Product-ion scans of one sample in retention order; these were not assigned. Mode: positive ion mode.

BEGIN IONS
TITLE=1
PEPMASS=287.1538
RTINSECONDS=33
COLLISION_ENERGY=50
287.151 28
245.284 26
180.081 100
177.068 93
107.953 27
97.005 36
81.070 43
END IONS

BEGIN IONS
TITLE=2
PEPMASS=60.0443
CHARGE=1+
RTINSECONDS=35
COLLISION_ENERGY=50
60.044 100
43.018 32
42.034 1
END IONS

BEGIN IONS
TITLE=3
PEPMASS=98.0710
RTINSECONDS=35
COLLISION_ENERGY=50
98.071 100
72.329 17
65.151 19
52.623 15
45.098 19
42.292 18
40.483 18
END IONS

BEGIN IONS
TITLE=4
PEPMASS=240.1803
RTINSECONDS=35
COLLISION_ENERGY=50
216.941 91
197.452 94
178.632 88
175.669 87
155.739 100
93.918 95
END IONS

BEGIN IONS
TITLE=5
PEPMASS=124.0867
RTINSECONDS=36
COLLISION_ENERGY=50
124.087 100
42.034 61
END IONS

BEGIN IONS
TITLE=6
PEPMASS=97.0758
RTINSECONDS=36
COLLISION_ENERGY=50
97.076 100
44.041 9
END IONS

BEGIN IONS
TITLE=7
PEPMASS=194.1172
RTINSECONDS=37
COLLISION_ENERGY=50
194.117 100
135.044 99
92.705 22
88.252 22
58.065 35
54.451 22
50.131 23
END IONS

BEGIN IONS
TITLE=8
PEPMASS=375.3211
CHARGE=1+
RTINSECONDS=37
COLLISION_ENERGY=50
366.870 100
299.903 88
58.971 80
51.926 91
END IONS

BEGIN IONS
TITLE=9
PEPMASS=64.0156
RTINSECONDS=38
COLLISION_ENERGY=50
41.447 91
41.244 100
END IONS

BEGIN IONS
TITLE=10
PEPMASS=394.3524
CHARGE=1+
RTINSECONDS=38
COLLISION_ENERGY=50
394.347 100
323.256 48
216.312 48
143.589 42
72.041 45
62.166 49
60.685 39
END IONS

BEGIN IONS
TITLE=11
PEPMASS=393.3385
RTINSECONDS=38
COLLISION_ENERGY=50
322.251 100
190.731 18
97.215 18
89.810 19
55.723 19
END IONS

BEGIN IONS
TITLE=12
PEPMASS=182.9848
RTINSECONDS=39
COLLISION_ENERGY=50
142.831 79
66.511 80
57.027 82
55.758 95
52.272 100
43.050 71
END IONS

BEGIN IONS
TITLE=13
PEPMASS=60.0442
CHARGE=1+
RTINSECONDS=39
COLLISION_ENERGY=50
60.044 100
43.018 36
42.034 1
END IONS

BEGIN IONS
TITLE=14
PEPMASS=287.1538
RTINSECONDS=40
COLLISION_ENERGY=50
267.998 24
197.205 25
181.087 25
180.081 100
177.067 61
97.005 41
END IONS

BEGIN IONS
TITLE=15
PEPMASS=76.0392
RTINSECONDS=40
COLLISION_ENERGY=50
76.039 100
65.488 26
END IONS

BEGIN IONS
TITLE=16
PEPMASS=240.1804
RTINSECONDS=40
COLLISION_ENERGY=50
153.903 100
141.672 87
84.755 80
71.980 86
61.788 80
60.965 90
53.820 78
END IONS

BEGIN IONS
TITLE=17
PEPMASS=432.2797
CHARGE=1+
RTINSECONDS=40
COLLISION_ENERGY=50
429.546 98
303.947 100
159.924 98
122.618 95
END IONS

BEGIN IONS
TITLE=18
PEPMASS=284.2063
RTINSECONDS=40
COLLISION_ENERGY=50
225.588 100
175.546 80
155.676 77
76.088 84
70.500 81
69.714 95
END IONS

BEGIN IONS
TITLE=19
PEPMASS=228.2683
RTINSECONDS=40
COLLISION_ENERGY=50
228.270 100
109.100 54
95.086 98
81.069 45
END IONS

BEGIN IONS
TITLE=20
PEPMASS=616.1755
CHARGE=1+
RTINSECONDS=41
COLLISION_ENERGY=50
616.184 100
557.172 87
498.152 85
497.141 41
464.105 40
457.864 33
END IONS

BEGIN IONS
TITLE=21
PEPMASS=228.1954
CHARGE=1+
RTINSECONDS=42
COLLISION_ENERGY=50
95.086 100
END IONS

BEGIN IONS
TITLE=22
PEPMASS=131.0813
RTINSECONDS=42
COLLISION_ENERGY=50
74.908 100
END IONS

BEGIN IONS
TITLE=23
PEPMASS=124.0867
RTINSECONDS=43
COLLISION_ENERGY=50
124.087 100
56.969 63
END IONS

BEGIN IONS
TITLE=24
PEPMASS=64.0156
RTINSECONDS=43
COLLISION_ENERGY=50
54.145 86
51.002 90
47.050 100
45.090 93
END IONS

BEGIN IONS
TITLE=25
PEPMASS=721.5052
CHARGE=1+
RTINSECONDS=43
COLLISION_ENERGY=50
455.307 100
234.260 86
226.853 79
79.996 83
END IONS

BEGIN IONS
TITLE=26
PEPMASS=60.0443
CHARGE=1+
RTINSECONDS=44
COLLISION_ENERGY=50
60.044 100
43.018 33
42.034 1
END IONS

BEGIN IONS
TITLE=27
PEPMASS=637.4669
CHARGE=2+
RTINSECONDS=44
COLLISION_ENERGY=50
746.523 83
642.749 100
576.891 86
523.968 100
338.572 79
178.411 79
137.225 91
END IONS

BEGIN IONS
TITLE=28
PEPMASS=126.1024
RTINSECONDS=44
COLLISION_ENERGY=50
108.044 100
96.251 73
79.799 64
END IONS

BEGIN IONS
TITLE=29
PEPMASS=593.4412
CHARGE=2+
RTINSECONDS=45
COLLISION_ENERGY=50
785.205 100
351.215 99
END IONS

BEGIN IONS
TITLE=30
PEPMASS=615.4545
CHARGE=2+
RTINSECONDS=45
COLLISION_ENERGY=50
626.967 36
292.584 40
161.557 41
161.536 49
133.086 100
END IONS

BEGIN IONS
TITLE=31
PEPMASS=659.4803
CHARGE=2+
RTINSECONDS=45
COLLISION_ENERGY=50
1041.527 100
806.759 94
234.670 94
END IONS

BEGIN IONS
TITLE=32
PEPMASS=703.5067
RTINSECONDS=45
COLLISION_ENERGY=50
682.421 29
133.086 32
119.898 27
89.060 100
END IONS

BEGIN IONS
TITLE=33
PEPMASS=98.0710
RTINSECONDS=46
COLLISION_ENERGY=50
98.071 100
64.036 25
END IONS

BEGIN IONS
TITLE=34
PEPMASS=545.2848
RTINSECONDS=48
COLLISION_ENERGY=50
531.024 79
235.273 75
228.430 100
124.312 77
122.289 79
85.547 78
80.847 67
73.121 76
END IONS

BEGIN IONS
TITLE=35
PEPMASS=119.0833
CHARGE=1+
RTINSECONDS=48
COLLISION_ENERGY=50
119.085 100
117.070 6
102.793 4
91.054 29
77.458 4
62.370 5
END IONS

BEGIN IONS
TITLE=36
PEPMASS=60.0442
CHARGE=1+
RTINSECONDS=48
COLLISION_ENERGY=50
60.044 100
43.018 34
42.034 1
END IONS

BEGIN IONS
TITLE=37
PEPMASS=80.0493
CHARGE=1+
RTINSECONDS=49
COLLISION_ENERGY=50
80.049 100
END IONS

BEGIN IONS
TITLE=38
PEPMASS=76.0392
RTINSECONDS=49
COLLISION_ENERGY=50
76.039 100
64.958 26
END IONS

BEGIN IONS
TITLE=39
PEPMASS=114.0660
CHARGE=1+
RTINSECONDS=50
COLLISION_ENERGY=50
114.066 100
94.128 8
48.058 7
44.049 88
END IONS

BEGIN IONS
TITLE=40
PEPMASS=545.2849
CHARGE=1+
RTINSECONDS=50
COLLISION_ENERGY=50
262.150 100
125.307 90
76.021 78
70.989 94
69.405 89
67.515 82
65.723 78
END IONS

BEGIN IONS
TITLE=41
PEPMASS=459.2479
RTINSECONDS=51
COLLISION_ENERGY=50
423.203 40
356.268 44
293.199 40
119.086 100
END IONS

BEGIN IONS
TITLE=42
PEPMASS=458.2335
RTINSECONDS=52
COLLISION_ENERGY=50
403.353 73
119.086 100
67.994 73
END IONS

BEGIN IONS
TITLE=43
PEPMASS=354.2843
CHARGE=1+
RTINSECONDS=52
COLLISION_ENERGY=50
171.487 95
153.025 90
90.639 81
88.819 93
87.344 92
86.121 94
55.345 92
54.343 100
END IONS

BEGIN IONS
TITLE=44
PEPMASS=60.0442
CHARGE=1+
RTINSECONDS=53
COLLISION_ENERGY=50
60.044 100
43.018 36
42.034 1
END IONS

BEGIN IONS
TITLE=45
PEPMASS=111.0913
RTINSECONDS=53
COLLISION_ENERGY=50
111.091 100
70.065 24
END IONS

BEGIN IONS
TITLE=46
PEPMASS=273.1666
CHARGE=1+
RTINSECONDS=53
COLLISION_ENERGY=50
273.169 100
188.142 27
180.081 57
66.081 29
52.998 33
END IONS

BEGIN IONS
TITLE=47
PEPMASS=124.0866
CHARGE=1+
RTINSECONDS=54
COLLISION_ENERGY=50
124.087 100
42.034 51
END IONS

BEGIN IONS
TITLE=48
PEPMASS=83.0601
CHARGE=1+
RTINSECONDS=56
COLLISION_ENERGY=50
83.060 17
75.100 3
59.939 3
42.034 100
END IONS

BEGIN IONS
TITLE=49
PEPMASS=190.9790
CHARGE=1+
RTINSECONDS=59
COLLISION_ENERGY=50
183.091 37
178.049 37
140.803 36
105.963 100
65.849 38
48.560 33
END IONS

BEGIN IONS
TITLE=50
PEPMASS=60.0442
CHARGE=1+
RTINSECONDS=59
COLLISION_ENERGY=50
60.044 100
43.018 37
42.034 2
END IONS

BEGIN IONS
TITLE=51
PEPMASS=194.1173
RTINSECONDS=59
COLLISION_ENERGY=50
194.118 45
135.044 100
107.049 25
58.065 25
END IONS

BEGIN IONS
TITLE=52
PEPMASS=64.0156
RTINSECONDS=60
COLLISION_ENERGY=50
60.816 100
END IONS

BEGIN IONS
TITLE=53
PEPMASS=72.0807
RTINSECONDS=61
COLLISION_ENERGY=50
72.081 100
55.054 38
END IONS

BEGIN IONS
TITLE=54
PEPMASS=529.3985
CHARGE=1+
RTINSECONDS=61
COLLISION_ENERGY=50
184.072 100
147.569 52
118.792 44
104.107 74
86.097 57
59.246 55
END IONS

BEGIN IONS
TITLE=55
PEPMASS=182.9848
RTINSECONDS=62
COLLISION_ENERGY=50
151.058 100
110.838 31
96.590 32
94.196 29
76.712 33
63.114 30
47.402 34
END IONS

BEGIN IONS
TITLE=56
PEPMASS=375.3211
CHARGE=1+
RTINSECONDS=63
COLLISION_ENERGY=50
326.620 81
293.874 81
289.544 92
281.790 94
143.446 85
97.817 100
END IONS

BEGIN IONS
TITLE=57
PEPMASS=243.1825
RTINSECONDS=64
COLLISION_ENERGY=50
218.412 54
160.856 44
148.057 45
112.600 49
110.546 44
105.652 46
102.091 100
84.360 43
75.420 42
57.360 52
END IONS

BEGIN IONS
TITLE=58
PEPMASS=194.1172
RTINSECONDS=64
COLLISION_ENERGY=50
194.116 42
135.044 100
107.049 25
89.916 9
58.065 29
END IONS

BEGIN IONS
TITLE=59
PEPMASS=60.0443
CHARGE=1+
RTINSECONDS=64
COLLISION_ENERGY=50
60.044 100
43.018 36
42.034 2
END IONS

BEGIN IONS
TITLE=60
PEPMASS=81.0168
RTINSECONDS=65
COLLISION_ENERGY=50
81.017 100
65.993 27
63.006 13
54.034 6
END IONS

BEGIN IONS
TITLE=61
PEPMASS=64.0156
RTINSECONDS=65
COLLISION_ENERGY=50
60.767 99
59.685 86
57.151 95
44.818 79
44.594 98
42.627 82
41.893 100
END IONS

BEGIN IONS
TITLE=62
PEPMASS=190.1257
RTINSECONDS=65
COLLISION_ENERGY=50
155.621 93
70.483 81
60.980 80
57.417 82
57.070 100
END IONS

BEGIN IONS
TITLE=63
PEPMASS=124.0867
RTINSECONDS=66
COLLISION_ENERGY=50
124.087 100
42.034 35
END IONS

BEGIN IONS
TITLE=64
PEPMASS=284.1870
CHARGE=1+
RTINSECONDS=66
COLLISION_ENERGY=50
228.439 100
72.566 87
61.825 86
END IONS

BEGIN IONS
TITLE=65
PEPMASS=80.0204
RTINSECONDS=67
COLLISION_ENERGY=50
80.020 100
65.001 82
64.997 61
63.998 95
62.014 58
48.054 35
END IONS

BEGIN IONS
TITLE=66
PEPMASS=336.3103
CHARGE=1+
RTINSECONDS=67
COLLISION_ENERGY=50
174.820 93
126.059 93
68.308 100
58.958 79
55.252 93
END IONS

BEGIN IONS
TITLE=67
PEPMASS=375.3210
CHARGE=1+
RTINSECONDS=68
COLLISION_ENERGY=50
320.520 92
276.753 92
195.878 100
173.830 98
152.734 84
94.232 86
84.312 96
END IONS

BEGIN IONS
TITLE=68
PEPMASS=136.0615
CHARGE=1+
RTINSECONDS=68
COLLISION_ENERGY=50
136.062 100
83.235 14
END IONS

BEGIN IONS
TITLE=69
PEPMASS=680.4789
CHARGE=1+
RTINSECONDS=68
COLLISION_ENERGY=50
248.556 84
193.489 96
172.915 98
171.403 92
148.584 93
142.323 100
129.235 91
89.370 100
END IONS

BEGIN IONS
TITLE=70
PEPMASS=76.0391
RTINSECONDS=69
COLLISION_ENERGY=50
76.039 100
54.106 25
END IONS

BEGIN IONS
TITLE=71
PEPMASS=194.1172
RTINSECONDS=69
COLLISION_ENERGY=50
194.117 51
166.115 19
135.044 100
107.049 28
58.065 26
END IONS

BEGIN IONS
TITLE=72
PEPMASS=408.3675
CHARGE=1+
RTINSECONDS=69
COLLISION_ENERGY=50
87.340 100
72.579 96
END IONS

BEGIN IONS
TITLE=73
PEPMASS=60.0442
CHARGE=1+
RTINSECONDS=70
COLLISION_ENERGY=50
60.044 100
43.018 37
42.034 1
END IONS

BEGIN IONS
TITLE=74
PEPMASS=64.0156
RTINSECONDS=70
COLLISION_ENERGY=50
60.425 85
58.121 87
57.425 90
57.422 84
55.182 96
54.393 87
53.917 91
53.788 97
51.119 82
50.653 100
47.511 93
43.486 82
42.839 87
42.087 82
END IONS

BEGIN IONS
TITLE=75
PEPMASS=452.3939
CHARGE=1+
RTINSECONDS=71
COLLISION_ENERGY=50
270.994 92
268.173 93
265.209 100
80.023 87
END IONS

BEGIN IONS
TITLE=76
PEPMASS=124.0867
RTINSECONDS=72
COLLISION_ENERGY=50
124.087 100
69.909 71
END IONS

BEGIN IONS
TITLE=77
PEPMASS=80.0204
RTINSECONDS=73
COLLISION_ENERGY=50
80.020 100
65.001 59
64.997 43
63.998 76
62.014 75
61.893 18
42.034 25
END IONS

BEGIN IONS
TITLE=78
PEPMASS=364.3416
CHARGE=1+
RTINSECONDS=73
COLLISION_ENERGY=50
241.139 100
178.172 98
142.971 88
107.950 99
END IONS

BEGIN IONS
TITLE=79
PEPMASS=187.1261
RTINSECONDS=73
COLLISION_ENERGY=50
162.052 88
157.037 88
150.107 80
118.966 95
116.077 85
116.045 90
102.994 80
100.965 78
97.984 83
95.079 90
92.108 100
88.021 90
81.083 85
73.106 92
END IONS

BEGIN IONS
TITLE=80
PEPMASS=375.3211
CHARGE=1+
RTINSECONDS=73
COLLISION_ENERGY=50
290.308 78
178.313 77
95.269 100
62.086 78
END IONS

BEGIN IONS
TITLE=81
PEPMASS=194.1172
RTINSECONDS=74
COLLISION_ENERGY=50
194.117 98
173.845 62
135.044 100
89.101 50
43.973 48
END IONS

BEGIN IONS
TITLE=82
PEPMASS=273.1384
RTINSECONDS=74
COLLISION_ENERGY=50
273.141 51
201.988 40
180.081 100
167.073 73
133.143 39
111.106 42
53.998 36
END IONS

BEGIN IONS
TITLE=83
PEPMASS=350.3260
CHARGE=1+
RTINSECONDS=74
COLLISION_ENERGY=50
327.817 100
194.779 97
109.230 94
77.351 86
END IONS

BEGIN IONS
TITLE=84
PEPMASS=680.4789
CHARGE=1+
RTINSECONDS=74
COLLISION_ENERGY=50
240.082 79
223.697 92
188.568 91
139.217 100
END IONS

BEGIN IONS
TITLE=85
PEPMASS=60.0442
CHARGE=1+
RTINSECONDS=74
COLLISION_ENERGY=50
60.044 100
43.018 35
42.034 1
END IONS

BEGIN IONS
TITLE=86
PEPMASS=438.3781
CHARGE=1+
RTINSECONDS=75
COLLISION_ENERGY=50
393.935 92
345.613 88
278.541 100
192.306 80
176.380 82
140.089 89
120.622 98
95.277 95
END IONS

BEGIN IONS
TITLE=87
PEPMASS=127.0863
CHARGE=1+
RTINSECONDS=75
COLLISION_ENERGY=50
127.086 100
119.134 83
65.017 89
END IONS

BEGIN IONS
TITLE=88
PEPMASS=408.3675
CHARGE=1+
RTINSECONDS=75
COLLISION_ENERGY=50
354.078 90
166.278 82
155.424 85
150.215 84
141.594 94
129.428 97
99.057 84
81.970 89
81.389 89
74.628 80
71.175 100
60.422 89
END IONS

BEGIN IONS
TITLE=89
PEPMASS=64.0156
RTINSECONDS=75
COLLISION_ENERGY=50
42.631 100
END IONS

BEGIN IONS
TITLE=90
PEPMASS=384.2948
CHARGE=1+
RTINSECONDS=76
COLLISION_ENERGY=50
151.290 83
94.825 100
92.484 87
71.777 87
63.399 98
62.349 85
60.838 84
59.094 96
58.962 98
END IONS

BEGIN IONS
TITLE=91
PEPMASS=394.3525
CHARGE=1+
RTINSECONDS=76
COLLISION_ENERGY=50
323.256 89
310.033 81
279.159 87
89.060 100
END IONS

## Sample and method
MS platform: Thermo Orbitrap Exploris 240
Run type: pooled QC
This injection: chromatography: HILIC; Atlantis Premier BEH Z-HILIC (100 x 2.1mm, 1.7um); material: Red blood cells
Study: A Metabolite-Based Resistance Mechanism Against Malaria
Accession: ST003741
